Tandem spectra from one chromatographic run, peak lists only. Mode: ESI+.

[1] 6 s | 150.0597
105.029 = 100; 106.031 = 13; 107.914 = 12; 121.022 = 18; 132.007 = 33; 150.060 = 38

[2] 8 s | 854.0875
197.081 = 6; 231.058 = 6; 233.037 = 11; 233.080 = 100; 234.085 = 17; 237.100 = 7; 417.860 = 5; 461.100 = 9; 481.937 = 5; 490.719 = 4; 530.891 = 7; 538.745 = 6; 672.350 = 6; 675.433 = 8; 704.304 = 6; 751.330 = 5; 780.980 = 6; 828.251 = 6

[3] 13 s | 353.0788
191.042 = 28; 200.036 = 28; 219.017 = 35; 219.036 = 23; 219.079 = 20; 224.001 = 17; 227.030 = 18; 234.960 = 25; 248.969 = 17; 263.049 = 17; 264.075 = 100; 268.945 = 24; 272.061 = 52; 280.007 = 18; 281.078 = 19; 283.033 = 20; 323.086 = 28; 348.947 = 47

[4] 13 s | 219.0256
98.971 = 2; 105.026 = 2; 143.010 = 1; 155.024 = 3; 159.049 = 2; 161.023 = 2; 174.109 = 1; 177.007 = 2; 177.030 = 2; 191.041 = 7; 197.025 = 2; 200.040 = 13; 201.003 = 2; 201.042 = 2; 203.060 = 2; 209.048 = 11; 211.084 = 2; 219.027 = 100

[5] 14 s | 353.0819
173.041 = 26; 174.046 = 3; 183.045 = 5; 185.024 = 4; 191.039 = 3; 200.044 = 3; 203.051 = 100; 204.056 = 6; 221.068 = 6; 242.053 = 6; 245.047 = 4; 256.082 = 3; 263.065 = 4; 264.073 = 23; 273.080 = 3; 351.090 = 7; 351.217 = 4; 353.086 = 15

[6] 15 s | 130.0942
84.038 = 7; 86.055 = 1; 112.083 = 78; 113.086 = 4; 128.100 = 1; 130.094 = 100

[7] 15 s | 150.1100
85.032 = 1; 88.071 = 1; 95.002 = 1; 105.026 = 1; 105.960 = 1; 106.080 = 1; 110.008 = 1; 114.090 = 2; 119.015 = 1; 119.037 = 1; 128.001 = 1; 128.021 = 2; 130.037 = 1; 132.099 = 14; 135.017 = 1; 137.026 = 1; 140.033 = 1; 150.110 = 100

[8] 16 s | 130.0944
84.039 = 25; 84.062 = 2; 86.092 = 2; 102.050 = 2; 111.013 = 2; 112.083 = 79; 128.015 = 2; 130.093 = 100

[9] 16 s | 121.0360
93.039 = 11; 102.005 = 4; 102.054 = 6; 107.018 = 4; 111.020 = 4; 121.037 = 100

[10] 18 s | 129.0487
88.070 = 6; 95.009 = 9; 97.017 = 9; 110.971 = 6; 112.083 = 100; 129.049 = 34

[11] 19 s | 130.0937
84.040 = 8; 96.011 = 1; 98.010 = 1; 98.061 = 1; 110.004 = 1; 112.082 = 60; 119.014 = 1; 130.094 = 100

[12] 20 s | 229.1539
107.081 = 5; 126.040 = 5; 126.087 = 4; 130.034 = 6; 139.095 = 4; 141.063 = 4; 142.085 = 6; 149.068 = 5; 157.990 = 4; 158.016 = 4; 178.054 = 7; 183.115 = 4; 184.110 = 5; 187.023 = 3; 201.982 = 4; 215.030 = 4; 222.013 = 4; 229.153 = 100

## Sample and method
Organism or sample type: Homo sapiens
Mass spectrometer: maXis
Sample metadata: clinical group: healthy; material: skin
Study: DrugMetabolism
